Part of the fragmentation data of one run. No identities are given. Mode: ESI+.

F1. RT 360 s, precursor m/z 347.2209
[85.0287, 11]
[107.0834, 11]
[109.0572, 12]
[112.9899, 9]
[119.0744, 11]
[121.0457, 14]
[121.0648, 27]
[156.0938, 8]
[161.1357, 15]
[163.0777, 14]
[165.0876, 9]
[166.0859, 11]
[166.9383, 14]
[169.0991, 11]
[176.0888, 12]
[178.1227, 9]
[179.0465, 10]
[187.0291, 12]
[191.1829, 13]
[199.1339, 11]
[204.0584, 13]
[204.8992, 10]
[207.0348, 12]
[213.1294, 10]
[223.1074, 9]
[243.0197, 10]
[264.0981, 14]
[280.0423, 16]
[305.0707, 11]
[311.2008, 20]
[315.0900, 16]
[323.0083, 10]
[329.2029, 23]
[330.2067, 13]
[343.0164, 9]
[347.2242, 100]

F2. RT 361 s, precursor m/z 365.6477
[104.0521, 7]
[105.0481, 8]
[107.0852, 8]
[179.0249, 11]
[184.0710, 9]
[193.1015, 8]
[194.0739, 9]
[194.1180, 13]
[201.0880, 7]
[202.9786, 7]
[208.0958, 8]
[209.1019, 13]
[225.0650, 10]
[225.0974, 7]
[228.1184, 7]
[233.0058, 7]
[239.0261, 8]
[245.1170, 23]
[257.1235, 12]
[257.1473, 7]
[261.0282, 7]
[264.1237, 27]
[266.1241, 25]
[275.0353, 8]
[275.1266, 43]
[280.1072, 7]
[287.0902, 7]
[305.1386, 100]
[306.1389, 10]
[307.1523, 7]
[313.1036, 8]
[321.1259, 7]
[326.9550, 9]
[333.6576, 8]
[340.9555, 7]
[365.6501, 39]

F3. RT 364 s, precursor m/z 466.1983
[81.0677, 3]
[108.0441, 4]
[117.0421, 4]
[121.1019, 5]
[172.0754, 3]
[176.9964, 4]
[213.1038, 4]
[225.1022, 3]
[231.0380, 4]
[233.1282, 4]
[237.0452, 4]
[259.1029, 3]
[265.1685, 3]
[269.0944, 3]
[285.1206, 8]
[296.1135, 4]
[297.1129, 4]
[298.0886, 4]
[308.0535, 5]
[316.1246, 3]
[318.9830, 4]
[319.1131, 4]
[330.1273, 6]
[331.1297, 7]
[332.1513, 4]
[343.1283, 5]
[350.1482, 4]
[363.1634, 4]
[383.2416, 4]
[389.1478, 6]
[391.1484, 5]
[404.1591, 3]
[406.1766, 11]
[423.9400, 4]
[450.1360, 4]
[466.1967, 100]

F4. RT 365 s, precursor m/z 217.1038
[113.9917, 10]
[118.0921, 11]
[132.9551, 12]
[133.9236, 8]
[134.9274, 9]
[140.0046, 6]
[140.9987, 15]
[142.9527, 16]
[158.9837, 10]
[170.9836, 8]
[171.0765, 10]
[174.9774, 9]
[175.0196, 11]
[176.9740, 16]
[177.9895, 9]
[181.0953, 11]
[182.0455, 11]
[183.0052, 13]
[192.9799, 9]
[195.0131, 8]
[198.0702, 12]
[205.0937, 14]
[208.0736, 9]
[217.1025, 100]

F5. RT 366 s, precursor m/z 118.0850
[80.0078, 11]
[118.0836, 100]

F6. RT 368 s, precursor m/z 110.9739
[77.9973, 25]
[83.0495, 21]
[83.9957, 35]
[87.0035, 100]
[88.9976, 21]
[96.0063, 39]
[97.9982, 38]
[99.0144, 52]
[99.9460, 16]
[100.0285, 33]
[100.9345, 25]
[108.0166, 32]
[110.9756, 76]

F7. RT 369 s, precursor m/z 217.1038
[74.9296, 9]
[98.9766, 4]
[113.0936, 10]
[123.0840, 13]
[128.8887, 9]
[129.0667, 9]
[129.1227, 9]
[134.9601, 8]
[173.1326, 16]
[173.9568, 8]
[174.9763, 4]
[177.0016, 7]
[180.9565, 12]
[182.0599, 11]
[184.0728, 9]
[193.0156, 10]
[217.1006, 100]

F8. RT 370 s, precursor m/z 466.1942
[138.0575, 2]
[139.1109, 2]
[157.0491, 3]
[179.0440, 2]
[195.0379, 2]
[197.1041, 3]
[199.0833, 3]
[200.0833, 2]
[211.0851, 2]
[215.1166, 2]
[225.1001, 3]
[285.1208, 9]
[286.1235, 3]
[297.1220, 5]
[313.1117, 3]
[316.1716, 3]
[322.0639, 2]
[325.0944, 2]
[326.9442, 3]
[332.1457, 3]
[334.9889, 2]
[343.1259, 3]
[348.1750, 3]
[354.7301, 3]
[373.0891, 3]
[378.1346, 2]
[380.1358, 3]
[383.0605, 3]
[388.1631, 3]
[389.1389, 5]
[393.1638, 3]
[406.1775, 15]
[407.1876, 7]
[408.1779, 2]
[422.0041, 3]
[466.1967, 100]

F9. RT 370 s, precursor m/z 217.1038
[97.9884, 14]
[102.9465, 13]
[107.0851, 9]
[128.9842, 17]
[133.9287, 23]
[134.8870, 5]
[134.9669, 11]
[136.9600, 10]
[150.9750, 15]
[154.9709, 10]
[157.0511, 13]
[159.0151, 9]
[160.0400, 13]
[163.9874, 9]
[169.9540, 10]
[175.1045, 8]
[175.9900, 10]
[176.0286, 12]
[176.9725, 6]
[178.0391, 12]
[192.9871, 9]
[193.9209, 6]
[195.0055, 8]
[200.9596, 8]
[211.0110, 11]
[213.2417, 15]
[217.1031, 100]

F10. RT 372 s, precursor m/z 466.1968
[133.0577, 12]
[159.0800, 10]
[175.9539, 10]
[185.0954, 11]
[193.9493, 11]
[194.9834, 10]
[202.8537, 13]
[221.0858, 14]
[222.0889, 10]
[225.0978, 10]
[225.1637, 11]
[229.9625, 10]
[266.1001, 10]
[268.0806, 10]
[271.2937, 10]
[285.1243, 18]
[291.1199, 13]
[302.1548, 10]
[319.0996, 18]
[324.0366, 11]
[334.9419, 10]
[346.2008, 11]
[348.9974, 14]
[352.2157, 10]
[364.6686, 10]
[368.0042, 10]
[375.8964, 14]
[380.0933, 10]
[390.1557, 10]
[406.1837, 38]
[407.1803, 10]
[409.9513, 11]
[420.1791, 10]
[430.2000, 12]
[464.2309, 14]
[466.1938, 100]

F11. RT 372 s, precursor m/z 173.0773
[90.9034, 12]
[107.9496, 7]
[117.0674, 8]
[131.0075, 4]
[131.0636, 5]
[132.0011, 14]
[140.0536, 8]
[144.0465, 8]
[146.9972, 13]
[173.0786, 100]

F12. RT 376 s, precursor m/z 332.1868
[105.0672, 5]
[109.0619, 7]
[109.0971, 6]
[130.0485, 4]
[132.0124, 8]
[133.1004, 8]
[140.9934, 5]
[147.1165, 5]
[152.0586, 4]
[154.1180, 6]
[169.0652, 5]
[171.1123, 5]
[177.1269, 5]
[184.0777, 8]
[185.1310, 5]
[189.0940, 6]
[194.1326, 5]
[203.1233, 5]
[204.9372, 5]
[208.9864, 5]
[209.1575, 8]
[210.1814, 7]
[228.1988, 11]
[233.1976, 6]
[244.0499, 6]
[255.0550, 7]
[259.1183, 6]
[267.0106, 6]
[273.2153, 5]
[275.0215, 5]
[315.1637, 5]
[317.1310, 5]
[323.6793, 5]
[324.9784, 5]
[330.6682, 7]
[332.1888, 100]

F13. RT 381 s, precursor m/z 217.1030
[133.9270, 11]
[134.9650, 10]
[140.0068, 12]
[158.0118, 13]
[165.1286, 11]
[171.0052, 11]
[174.9794, 11]
[184.9690, 5]
[191.9736, 10]
[193.0217, 12]
[198.0831, 14]
[204.0551, 12]
[207.0597, 7]
[217.1031, 100]

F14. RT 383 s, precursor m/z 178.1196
[96.9961, 7]
[97.9910, 9]
[104.0516, 13]
[117.0597, 8]
[119.0484, 10]
[149.0093, 12]
[153.9965, 7]
[155.9688, 12]
[170.0984, 6]
[178.1211, 100]

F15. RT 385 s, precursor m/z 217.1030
[84.9568, 5]
[98.9758, 19]
[130.9969, 16]
[131.9488, 6]
[133.9296, 13]
[162.0587, 6]
[165.0058, 6]
[173.9752, 7]
[175.9762, 8]
[176.9124, 4]
[192.9977, 4]
[196.1554, 6]
[198.0689, 5]
[212.9793, 5]
[217.1019, 100]

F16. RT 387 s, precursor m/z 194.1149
[134.0328, 11]
[135.0423, 69]
[146.9708, 8]
[148.0069, 9]
[149.0117, 8]
[161.0596, 6]
[170.9428, 7]
[172.0528, 12]
[194.1161, 100]

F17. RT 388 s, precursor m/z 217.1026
[95.0157, 8]
[121.0988, 10]
[129.9712, 13]
[141.0148, 11]
[148.0126, 8]
[155.9733, 12]
[160.0663, 9]
[171.0275, 11]
[176.0530, 13]
[177.0593, 14]
[184.0170, 13]
[193.0030, 19]
[197.0484, 11]
[217.1046, 100]

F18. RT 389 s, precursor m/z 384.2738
[81.0675, 3]
[85.0258, 18]
[95.0850, 5]
[107.0843, 2]
[113.0885, 2]
[116.0446, 2]
[121.0970, 3]
[129.0545, 3]
[132.0883, 3]
[145.0474, 3]
[146.1022, 3]
[149.0953, 4]
[161.1308, 2]
[163.1442, 4]
[164.1558, 5]
[181.1586, 4]
[183.0628, 2]
[202.1697, 2]
[237.0569, 3]
[243.9466, 3]
[257.0844, 3]
[276.9913, 2]
[282.0753, 2]
[290.9947, 2]
[305.1018, 2]
[306.1155, 2]
[309.0261, 2]
[313.0654, 3]
[322.1569, 3]
[325.9633, 2]
[342.0566, 2]
[373.9744, 2]
[375.9420, 2]
[379.2085, 3]
[382.2556, 6]
[384.2760, 100]

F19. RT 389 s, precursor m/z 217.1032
[92.8981, 10]
[109.0993, 5]
[118.0698, 14]
[133.9582, 11]
[142.0490, 18]
[143.9732, 7]
[145.0988, 10]
[157.0016, 13]
[158.9350, 12]
[167.0153, 10]
[172.0508, 13]
[174.9973, 11]
[176.0118, 8]
[177.0083, 17]
[183.0440, 10]
[185.1507, 11]
[194.0722, 10]
[206.1161, 8]
[210.9726, 13]
[215.1085, 14]
[217.1027, 100]

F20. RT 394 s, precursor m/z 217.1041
[123.0104, 7]
[128.9817, 7]
[134.9587, 7]
[136.9155, 8]
[140.0023, 7]
[142.9724, 8]
[145.0054, 10]
[150.0541, 7]
[152.9760, 8]
[157.9648, 6]
[173.9833, 4]
[177.0030, 9]
[178.0643, 10]
[193.0020, 17]
[194.9999, 8]
[217.1039, 100]

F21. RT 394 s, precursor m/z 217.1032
[80.9502, 13]
[103.9456, 8]
[112.0947, 13]
[112.1527, 5]
[113.9657, 14]
[131.9715, 9]
[132.9526, 9]
[136.0157, 14]
[145.9895, 9]
[157.0083, 10]
[158.9204, 8]
[161.0618, 11]
[190.0949, 12]
[192.9728, 20]
[203.1388, 9]
[210.1462, 9]
[213.0014, 6]
[217.1019, 100]

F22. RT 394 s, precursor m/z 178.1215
[101.9797, 16]
[119.0437, 13]
[135.9281, 11]
[153.9950, 13]
[161.0004, 6]
[165.9940, 20]
[178.1188, 100]

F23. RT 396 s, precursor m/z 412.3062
[81.0677, 5]
[85.0269, 13]
[95.0835, 6]
[131.0888, 12]
[135.1161, 14]
[165.0763, 6]
[165.1281, 5]
[190.9947, 7]
[198.0972, 6]
[213.1029, 5]
[217.1447, 5]
[222.0351, 5]
[244.1699, 4]
[258.1059, 8]
[265.1465, 6]
[267.1502, 5]
[272.9521, 5]
[282.9121, 4]
[285.1246, 6]
[288.1419, 6]
[293.2040, 5]
[328.1441, 5]
[338.8674, 6]
[345.0701, 6]
[349.0038, 5]
[350.7287, 5]
[356.8756, 5]
[372.1524, 4]
[377.1268, 6]
[377.2494, 5]
[385.0468, 6]
[393.2043, 5]
[395.1401, 8]
[400.1852, 5]
[410.2772, 11]
[412.3072, 100]

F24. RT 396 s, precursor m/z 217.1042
[97.9914, 9]
[108.0862, 6]
[135.9234, 7]
[140.9953, 10]
[150.9612, 10]
[152.9707, 11]
[156.1395, 9]
[164.0761, 8]
[165.0018, 6]
[175.1003, 8]
[177.0038, 5]
[181.0494, 8]
[184.1133, 6]
[188.9854, 11]
[194.0164, 8]
[198.9720, 6]
[205.0813, 11]
[214.1000, 7]
[217.1033, 100]

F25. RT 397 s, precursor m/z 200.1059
[94.8987, 9]
[97.9903, 6]
[98.9740, 51]
[108.0427, 9]
[115.0534, 8]
[122.0609, 7]
[128.0284, 11]
[128.9616, 10]
[140.0044, 8]
[142.0486, 10]
[145.9399, 8]
[148.0628, 10]
[157.0860, 8]
[158.0120, 10]
[158.9388, 8]
[159.0083, 16]
[160.9717, 9]
[176.0331, 7]
[177.0063, 17]
[177.9511, 7]
[177.9775, 16]
[178.0151, 6]
[181.0575, 15]
[195.9700, 10]
[200.1070, 100]

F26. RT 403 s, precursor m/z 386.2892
[81.0688, 7]
[83.0458, 3]
[85.0267, 15]
[85.0636, 3]
[95.0871, 3]
[111.1136, 2]
[138.0606, 3]
[139.0800, 4]
[144.0977, 3]
[149.9686, 2]
[158.0409, 3]
[163.1466, 3]
[165.1627, 5]
[172.0110, 3]
[184.0736, 5]
[212.0955, 4]
[213.1050, 4]
[227.1252, 4]
[232.1109, 5]
[246.0691, 4]
[263.0986, 3]
[273.1207, 5]
[288.1395, 4]
[290.9359, 2]
[296.9369, 3]
[301.1161, 2]
[302.9681, 3]
[305.1426, 4]
[312.2137, 3]
[320.1725, 3]
[325.1693, 3]
[332.1287, 3]
[333.1408, 3]
[338.9692, 5]
[384.2767, 13]
[386.2893, 100]

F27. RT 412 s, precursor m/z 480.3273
[84.9357, 6]
[109.0987, 5]
[123.0793, 5]
[133.0986, 7]
[136.0081, 4]
[155.0802, 5]
[157.0447, 6]
[158.0150, 7]
[158.0739, 6]
[163.1479, 5]
[173.0943, 5]
[184.0758, 5]
[184.9870, 4]
[185.0759, 6]
[193.0841, 5]
[211.0377, 4]
[238.0718, 4]
[239.0889, 6]
[240.1024, 5]
[262.9611, 4]
[268.9270, 5]
[273.1269, 5]
[310.9784, 6]
[337.1198, 5]
[386.2505, 7]
[419.1347, 6]
[421.1989, 5]
[426.1506, 5]
[437.9744, 4]
[460.3969, 5]
[464.9122, 5]
[468.2773, 5]
[474.7627, 4]
[478.1979, 6]
[478.2975, 4]
[480.3317, 100]

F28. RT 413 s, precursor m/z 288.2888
[85.1027, 2]
[104.1055, 4]
[106.0895, 3]
[118.9174, 2]
[119.0161, 2]
[136.9310, 5]
[170.9014, 2]
[172.9743, 2]
[179.0376, 2]
[179.1361, 2]
[180.9597, 5]
[184.0707, 3]
[192.9582, 2]
[197.1311, 2]
[209.1033, 2]
[210.9653, 3]
[224.9998, 2]
[225.1630, 2]
[225.2196, 2]
[230.1116, 2]
[237.1525, 2]
[246.0274, 2]
[247.0808, 2]
[247.7935, 3]
[261.0370, 2]
[269.2857, 2]
[270.2030, 3]
[279.1377, 4]
[286.1618, 2]
[288.2881, 100]

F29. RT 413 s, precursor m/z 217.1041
[98.9717, 8]
[119.0171, 9]
[127.0308, 5]
[129.9782, 9]
[134.9942, 9]
[140.9947, 16]
[150.0050, 13]
[152.9736, 8]
[155.9543, 10]
[158.0006, 17]
[170.9897, 6]
[173.0780, 10]
[174.8801, 10]
[177.0134, 6]
[185.0082, 8]
[188.0928, 8]
[194.0220, 13]
[217.1033, 100]

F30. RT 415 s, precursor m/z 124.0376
[78.0307, 1]
[83.9296, 2]
[84.9632, 1]
[113.9614, 2]
[124.0383, 100]

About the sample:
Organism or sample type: Mus musculus
Instrument: maXis
Title: CalTech murine model autism study
Accession: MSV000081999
